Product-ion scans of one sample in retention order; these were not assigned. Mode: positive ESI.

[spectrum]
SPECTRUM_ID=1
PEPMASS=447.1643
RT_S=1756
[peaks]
141.1655 25
149.0619 12
167.1231 10
175.1457 6
219.1572 9
237.2137 5
247.2198 5
249.2180 6
251.2611 5
253.2493 9
289.1492 22
297.3204 11
307.1777 30
317.2810 5
324.1132 7
327.3345 4
331.2318 6
335.0157 34
342.9613 5
350.3704 6
351.4035 10
362.2549 28
369.3328 29
384.3121 11
386.8874 7
388.7342 16
389.6897 8
391.1545 22
402.4258 8
404.3662 4
411.1592 6
417.2769 4
419.3620 4
429.3477 100
430.4081 24
431.2249 80

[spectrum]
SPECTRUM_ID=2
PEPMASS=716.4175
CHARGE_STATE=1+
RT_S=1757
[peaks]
103.0380 3
109.0996 2
133.0839 6
135.0781 7
149.0943 4
151.0731 18
163.1103 2
163.1462 2
184.0704 100
191.1400 53
192.1434 4
207.1345 15
219.1710 4
220.1750 3
509.0807 5
510.0897 6
511.0836 13
528.0964 3
529.0869 5

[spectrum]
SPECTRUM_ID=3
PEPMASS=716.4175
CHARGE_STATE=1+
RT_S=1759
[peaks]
151.0524 4
179.1055 5
184.0714 7
191.1634 9
207.0575 52
285.1608 12
316.2935 2
341.2402 3
410.1714 100
452.0615 4
466.3223 3
482.1888 2
503.3338 7
508.3401 15
509.0892 7
510.2006 11
511.2087 12
525.3660 3
545.8009 3
547.0153 3
548.0688 58
549.0524 3
575.6785 3
603.6602 4
604.3084 20
630.8368 5
655.3605 3
656.4618 8
658.4348 3
660.4238 38
671.6599 4
681.2263 7
697.6899 4
698.4205 10
699.5021 31
716.4176 31

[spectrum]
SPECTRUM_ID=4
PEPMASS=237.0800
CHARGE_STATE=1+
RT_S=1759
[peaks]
116.9666 80
134.9768 10
152.9872 3
195.0334 100
237.0804 7

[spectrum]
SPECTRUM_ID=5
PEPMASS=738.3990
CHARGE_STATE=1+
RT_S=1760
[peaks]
184.0706 1
191.1403 2
213.1218 13
530.2534 1
532.2715 1
548.2646 22
738.3989 100

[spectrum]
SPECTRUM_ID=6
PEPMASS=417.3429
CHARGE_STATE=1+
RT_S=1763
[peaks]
94.0639 9
98.0953 6
100.1108 16
105.0684 6
108.0793 6
112.1105 5
122.0948 9
126.0896 6
133.0992 6
134.0946 5
138.1258 63
140.1050 24
147.1146 10
159.1142 8
164.1407 5
173.1300 6
178.1565 5
190.1562 24
196.1667 10
200.1404 5
201.1243 5
208.1665 14
218.1506 24
235.1770 5
236.1611 5
252.1925 7
266.2076 9
283.2592 5
305.0897 8
317.2544 23
318.2385 5
320.2537 41
335.2649 27
361.1507 10
399.3315 10
417.3417 100

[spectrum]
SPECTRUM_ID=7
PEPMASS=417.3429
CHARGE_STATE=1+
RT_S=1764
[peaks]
100.0577 4
138.0544 24
140.1759 4
159.1108 4
166.1520 8
178.0862 4
190.1629 10
196.1609 15
200.0789 6
218.1713 30
234.1966 4
235.1282 5
236.1452 16
250.2452 4
252.0623 14
262.2520 8
266.1872 19
272.1886 4
274.2395 4
280.2010 12
289.3147 5
292.2278 16
297.3028 4
300.1581 6
302.2304 5
307.3546 10
317.2151 65
318.2157 43
320.2167 48
335.2469 48
357.3140 4
359.2107 4
361.2325 6
381.4449 6
399.2903 100
400.1626 6

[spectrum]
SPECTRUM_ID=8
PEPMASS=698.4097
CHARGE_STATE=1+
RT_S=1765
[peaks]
191.0661 6
452.1931 15
506.3586 3
508.2680 32
586.3918 8
600.5632 5
642.3421 100
653.5718 2
680.5330 4
681.6133 5

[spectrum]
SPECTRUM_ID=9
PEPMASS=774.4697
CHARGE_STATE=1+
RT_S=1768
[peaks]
183.9842 100
309.3437 2
568.3409 3
589.6206 3
591.7806 4
689.3074 3
714.8464 2
716.3749 2
731.6244 6
749.3560 3
756.5524 15
757.5149 7

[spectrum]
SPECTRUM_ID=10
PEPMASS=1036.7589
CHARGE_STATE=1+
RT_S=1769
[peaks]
97.0998 10
111.1150 9
117.0894 21
131.0688 10
133.0841 100
164.9370 3
167.2072 3
177.1098 26
182.1916 3
278.3415 4
467.9537 3
488.2217 3
550.8900 3
628.7489 4
668.3571 4
670.1505 3
693.7176 4
701.4911 3

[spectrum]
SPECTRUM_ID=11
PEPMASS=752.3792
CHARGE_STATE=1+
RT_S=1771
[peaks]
102.1264 14
135.0783 4
149.0941 2
163.1450 2
184.0705 7
191.1401 12
213.1216 27
506.1812 9
530.2597 3
532.1965 35
534.2476 2
562.2432 52
563.2468 11
664.3257 3
696.3130 3
720.3871 5
722.3303 100
752.3758 27

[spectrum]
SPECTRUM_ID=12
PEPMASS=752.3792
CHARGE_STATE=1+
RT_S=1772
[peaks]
361.3132 5
392.3321 13
530.2949 2
546.3177 3
562.2780 28
563.3630 3
651.6110 4
652.5430 2
653.4323 5
692.6398 2
693.3600 3
694.5740 3
695.6215 6
696.3867 15
709.0419 3
709.6735 3
720.5574 23
721.4205 4
722.3851 100
723.2759 2
724.4641 7
734.6177 14
735.2819 23
736.3604 2
737.4624 39
743.1049 3

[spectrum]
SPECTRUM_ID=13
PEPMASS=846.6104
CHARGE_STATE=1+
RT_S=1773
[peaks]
314.7240 2
399.1064 3
480.4294 3
490.2877 5
512.2190 2
628.5951 2
652.4086 21
654.3436 2
660.6385 5
661.6953 100
685.1227 2
705.5347 4
723.5897 2
749.0027 6
759.6324 11
762.3619 5
764.9365 3
769.1163 3
786.6541 6
787.5994 16
788.6515 3
796.6990 2
814.6602 4
828.6978 31
829.7000 7
836.5387 2
837.4340 2

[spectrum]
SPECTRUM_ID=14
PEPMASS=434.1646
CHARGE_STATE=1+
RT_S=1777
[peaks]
96.0578 2
98.9829 73
124.9984 6
163.0581 13
180.2272 3
190.1888 3
201.0211 3
208.9503 6
209.9579 3
210.9477 10
211.9503 4
237.0760 100
291.6812 3
345.9907 3
355.7244 3
356.8633 5
395.2363 3

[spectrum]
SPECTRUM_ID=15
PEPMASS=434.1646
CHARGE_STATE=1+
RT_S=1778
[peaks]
196.9552 2
208.8517 3
211.7683 3
237.0472 27
319.9674 3
320.9039 14
321.9529 11
322.9926 31
323.9722 17
324.9642 7
345.9644 3
371.2456 4
374.3259 3
385.0799 100
415.7601 11
417.0294 45

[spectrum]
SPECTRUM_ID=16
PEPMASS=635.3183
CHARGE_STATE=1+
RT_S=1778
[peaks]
121.0998 2
159.0782 6
163.1094 36
189.0284 3
193.0381 3
213.1608 5
215.1399 14
219.1712 66
223.0486 10
241.1915 14
243.1707 4
271.2018 31
279.1105 27
297.1214 4
305.0306 3
335.1725 17
353.1829 3
361.0915 23
411.0700 4
417.1534 5
467.1312 51
523.1932 100
579.2551 55
635.3148 16

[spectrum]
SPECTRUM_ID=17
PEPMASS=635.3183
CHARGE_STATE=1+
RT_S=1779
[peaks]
219.0802 3
241.1050 11
271.1917 6
467.1195 5
523.1854 25
579.2374 100
580.0094 3
618.4552 3

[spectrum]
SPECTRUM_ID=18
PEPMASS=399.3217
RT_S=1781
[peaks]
129.0468 3
191.1026 3
193.0672 5
198.9745 14
205.1712 7
219.1410 5
231.1434 3
233.1418 3
245.1586 6
247.1761 3
255.1844 35
259.1643 4
269.1511 3
273.1561 9
287.1245 9
299.0931 100
301.2101 4
315.2121 7
321.1975 5
339.0995 3
343.2867 4
353.3965 75
355.2798 6
363.3760 3
381.2907 54
382.2173 3

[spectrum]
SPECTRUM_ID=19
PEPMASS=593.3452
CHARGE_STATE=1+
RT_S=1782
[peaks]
184.0491 9
310.0855 9
331.3175 10
377.6801 15
393.2431 10
399.2794 21
439.1966 13
457.3307 8
458.6657 11
459.3391 9
463.5657 9
489.3072 10
495.5472 10
505.4409 9
508.5922 12
509.5938 15
517.3357 16
530.6362 9
531.2910 12
532.4352 16
533.2839 14
535.3525 28
548.3600 19
550.2673 8
557.1922 12
558.1653 14
561.3903 9
565.8461 25
566.7762 13
568.9285 9
574.3911 23
575.4040 100
576.4644 33
577.2859 18
584.8029 41
585.5468 32

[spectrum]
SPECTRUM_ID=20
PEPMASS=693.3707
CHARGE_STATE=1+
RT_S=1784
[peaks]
172.9808 8
184.0099 100
185.1198 8
283.2934 21
298.9068 11
308.1359 6
311.1649 7
325.2200 9
327.8380 6
437.3306 9
451.1557 6
495.3372 6
499.3433 8
502.2114 6
505.3815 11
516.5249 9
520.8234 10
526.3074 6
531.4802 6
547.3127 10
561.3697 11
563.4703 7
578.7465 6
607.3739 8
608.1354 8
630.4730 6
633.3919 95
634.4487 13
635.4759 16
645.3421 7
649.6147 7
650.2956 15
651.0162 6
674.7067 19
675.5378 22
676.5430 21

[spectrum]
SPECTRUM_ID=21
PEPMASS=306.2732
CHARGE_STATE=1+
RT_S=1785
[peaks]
127.1491 7
170.1099 16
205.1413 12
206.1196 8
220.0150 7
221.0671 24
225.2086 11
228.2028 11
231.1476 9
246.0842 15
248.0129 23
260.9950 9
263.1279 8
264.9146 46
270.0721 5
288.2135 100
289.2455 41
292.0263 17

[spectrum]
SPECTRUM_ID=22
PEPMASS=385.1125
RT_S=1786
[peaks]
95.0843 6
97.0999 3
101.0584 14
109.0997 4
111.1153 2
123.1153 3
149.0427 7
163.0582 100
181.0684 25
237.0757 5
267.2641 5
281.0470 15
285.2749 3
297.0421 3
299.0573 19
324.3215 26
337.3067 2
385.1133 7

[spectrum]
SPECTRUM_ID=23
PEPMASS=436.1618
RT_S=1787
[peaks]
98.9829 100
104.0153 5
104.1165 7
105.0688 10
124.9978 22
169.1148 6
184.0703 24
210.9475 22
212.9443 11
237.0757 27
237.8294 6
238.0762 14
239.0726 52
253.1225 7
313.0700 8
328.7080 8

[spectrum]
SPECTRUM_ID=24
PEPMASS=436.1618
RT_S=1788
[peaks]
237.0431 6
238.0856 3
239.1208 11
320.8339 3
322.9552 6
323.9473 9
325.0975 5
325.8762 3
376.3837 4
387.0845 100
387.7107 2
391.3148 5
400.3721 2
418.8364 62

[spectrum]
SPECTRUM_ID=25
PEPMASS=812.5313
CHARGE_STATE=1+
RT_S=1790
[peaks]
183.9621 5
207.8848 77
227.1117 4
356.1701 5
441.2851 3
454.2915 5
528.3317 13
548.3680 2
556.3116 3
558.5331 3
572.2780 2
594.5192 2
605.6475 100
606.6248 2
609.8288 2
625.6569 2
627.6070 80
645.5808 17
678.3279 2
685.6666 5
714.5696 65
723.1648 3
724.7035 3
725.6483 87
726.9663 3
728.2429 4
729.9166 2
752.2679 8
753.6462 19
754.7142 3
756.5709 3
769.4535 3
780.6952 4
794.3245 8
795.0054 5
795.7737 10

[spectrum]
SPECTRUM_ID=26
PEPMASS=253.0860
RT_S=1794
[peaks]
95.0846 7
98.9828 4
108.9251 49
109.0997 10
116.9666 35
123.1163 4
126.9353 11
132.9612 21
133.0633 3
150.9539 17
150.9713 4
168.9817 100
184.1492 3
191.8807 3
192.9995 19
195.0331 29
196.1664 7
207.2097 3
211.0287 11
211.9102 3
229.9203 50
235.1640 5
235.2012 8
239.9158 15

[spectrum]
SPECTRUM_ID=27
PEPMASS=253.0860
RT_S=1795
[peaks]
97.1206 3
99.0730 2
119.0998 2
125.0353 4
133.1012 3
141.1063 3
147.1106 4
149.1935 2
155.0631 5
165.0588 3
168.9652 5
175.0773 4
177.0150 12
178.9654 3
183.0376 4
192.9929 36
194.9794 90
197.1220 8
207.1342 9
209.1649 3
211.0229 100
217.1365 13
225.1755 7
235.1279 82
236.1617 8

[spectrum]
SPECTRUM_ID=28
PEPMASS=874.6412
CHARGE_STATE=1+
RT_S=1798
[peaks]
590.3364 5
689.7029 100
693.0969 3
754.4365 2
787.5914 30
788.5022 2
789.5944 5
790.8627 3
814.8077 4
856.6643 4

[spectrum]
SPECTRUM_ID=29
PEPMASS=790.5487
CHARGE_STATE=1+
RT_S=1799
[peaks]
148.1371 5
152.8942 6
167.0795 7
169.0956 5
169.8839 4
184.0706 100
185.0735 10
203.8077 5
208.9596 5
220.0368 5
220.9104 5
279.1401 6
346.2544 5
431.4047 5
462.2119 5
544.5236 5
605.5305 17
620.2924 6
625.6553 6
659.9142 5
665.5347 5
705.5773 5

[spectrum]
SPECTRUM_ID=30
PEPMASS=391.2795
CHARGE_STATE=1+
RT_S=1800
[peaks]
91.0531 3
149.0212 100
167.0313 7
297.3299 4
298.3346 6

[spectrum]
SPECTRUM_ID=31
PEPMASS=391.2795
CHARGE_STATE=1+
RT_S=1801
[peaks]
113.0720 26
148.9563 69
166.9866 17
251.0774 5
260.2276 3
261.0380 21
279.1046 100
373.3433 5

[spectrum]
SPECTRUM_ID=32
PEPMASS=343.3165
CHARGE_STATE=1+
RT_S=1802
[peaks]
93.1006 40
97.0640 71
101.0829 10
111.0906 100
119.1030 32
139.0543 36
143.0716 7
153.1956 40
167.1148 25
176.8729 6
181.1865 55
193.2270 10
197.1835 8
217.0569 8
225.1272 11
231.2056 90
240.2535 31
241.2392 11
243.1926 43
251.3126 62
253.2572 15
259.2002 8
269.1911 66
283.9042 10
285.2883 8
287.2725 28
297.2999 9
299.3581 9
301.2113 15
307.2585 26
311.3102 8
313.1884 11
321.3345 16
325.2761 97
326.2753 31
334.6844 7

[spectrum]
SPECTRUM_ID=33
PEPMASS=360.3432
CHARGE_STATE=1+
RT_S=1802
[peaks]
91.0530 22
119.0839 57
229.9205 8
231.9197 3
240.2651 10
267.9326 4
268.2960 39
269.9622 20
271.9600 11
281.9488 3
302.8379 4
318.8515 7
319.8524 7
320.8499 100
330.8454 23

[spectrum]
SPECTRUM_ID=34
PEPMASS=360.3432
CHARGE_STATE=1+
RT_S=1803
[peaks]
119.1524 8
136.1539 3
138.0239 3
162.1877 2
163.0961 2
178.0208 3
193.8619 7
205.0498 5
217.1799 2
229.9935 4
246.2195 2
248.0670 4
249.1325 5
260.2653 5
268.2750 7
270.1136 3
283.1451 6
296.2307 2
300.3008 14
301.1361 4
302.0294 2
305.0684 7
311.3603 3
314.2128 6
315.2924 6
316.6715 5
319.0947 4
324.1438 3
325.2173 8
328.2657 2
342.2951 40
343.3219 100
344.0446 2
350.1343 5
351.8738 4

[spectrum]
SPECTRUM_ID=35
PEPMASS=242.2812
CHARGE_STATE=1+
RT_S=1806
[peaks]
113.1279 13
124.9923 6
126.0583 5
128.0104 11
136.1262 24
145.0081 8
169.0522 7
182.0978 53
183.0324 20
184.1869 35
197.1511 29
200.2328 32
201.0776 14
211.2694 28
213.1919 17
224.0626 100
225.1479 65

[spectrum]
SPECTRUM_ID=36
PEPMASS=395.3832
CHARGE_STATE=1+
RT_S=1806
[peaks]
95.0843 46
97.1000 52
107.0839 5
109.0998 100
111.1154 62
111.9203 5
121.0996 6
123.1152 73
125.0940 3
125.1308 23
127.1100 18
135.1148 8
137.1306 50
139.1460 5
141.1253 4
149.1304 23
151.1459 60
153.1610 3
163.1458 8
165.1615 22
167.1404 3
177.1613 8
179.1769 8
191.1765 25
193.1923 11
205.1924 3
207.2077 3
219.2076 3
233.2229 9
235.2385 4
395.3834 9

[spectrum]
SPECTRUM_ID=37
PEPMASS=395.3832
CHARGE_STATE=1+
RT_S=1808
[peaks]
95.0928 19
97.0888 19
109.0125 55
111.0318 28
123.0417 54
125.0171 38
127.0501 8
137.0535 59
139.1380 22
151.0644 82
153.1428 11
163.1163 11
165.0853 55
177.1375 10
179.0695 29
191.2123 36
193.1042 70
207.2312 15
221.1534 10
225.1566 7
233.1462 34
235.1722 36
249.2964 7
251.2026 8
253.1439 8
261.2572 10
275.2627 17
289.3169 10
307.3579 9
317.3274 16
333.4131 18
335.1790 32
351.2630 29
359.3748 82
377.2934 100
378.2350 8

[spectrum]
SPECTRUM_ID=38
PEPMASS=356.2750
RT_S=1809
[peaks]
103.0741 3
128.9516 2
227.9217 8
237.9177 2
267.9639 33
267.9977 2
285.0051 3
286.0049 7
287.0025 5
298.8404 4
316.8535 100
326.8486 23
332.9105 2

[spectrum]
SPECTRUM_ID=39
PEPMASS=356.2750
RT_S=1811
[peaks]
110.9401 4
152.0038 6
160.9229 5
175.1661 6
191.0672 14
200.2204 4
207.0730 4
215.0349 5
224.0631 6
227.0810 5
233.1906 4
249.2007 94
255.1720 4
258.2095 10
265.1465 55
266.2174 23
267.0773 4
270.8635 5
272.8504 4
282.3151 5
293.2002 9
295.2681 8
296.1404 8
296.9692 13
298.0321 9
302.7264 10
310.2639 15
311.3062 17
312.0084 29
313.0111 5
320.3071 8
326.2116 9
328.2019 10
338.2558 56
339.2350 100
348.0148 9

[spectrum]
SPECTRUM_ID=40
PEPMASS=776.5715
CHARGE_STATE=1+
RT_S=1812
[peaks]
184.0522 44
185.9812 10
282.9821 7
288.2361 5
341.2767 9
346.2705 5
377.1804 4
395.2662 5
401.0143 9
406.2619 7
516.4351 4
534.2605 5
577.2786 6
589.5916 4
591.5430 100
612.2678 10
628.2408 12
633.3676 11
674.5258 8
678.5643 9
687.3960 9
702.6250 10
703.4607 6
716.5388 10
717.4346 16
718.3750 11
732.6338 8
733.8029 16
734.5994 7
739.6146 4
744.5460 6
747.7386 4
754.4486 13
758.6327 29
759.5680 39
766.9882 13

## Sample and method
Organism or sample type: Homo sapiens
MS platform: LTQ Orbitrap Velos
Study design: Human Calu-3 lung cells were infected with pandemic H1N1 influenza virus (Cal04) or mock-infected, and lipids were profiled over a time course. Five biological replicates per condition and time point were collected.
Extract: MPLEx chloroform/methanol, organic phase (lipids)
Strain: Calu-3
Material: cultured lung cells, lipid extract
Time: 12 h
Method: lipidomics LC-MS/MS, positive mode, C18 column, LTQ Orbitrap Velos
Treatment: pandemic H1N1 influenza virus (Cal04)
Dataset: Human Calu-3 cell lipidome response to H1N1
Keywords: omics, lipidomics, H7N9
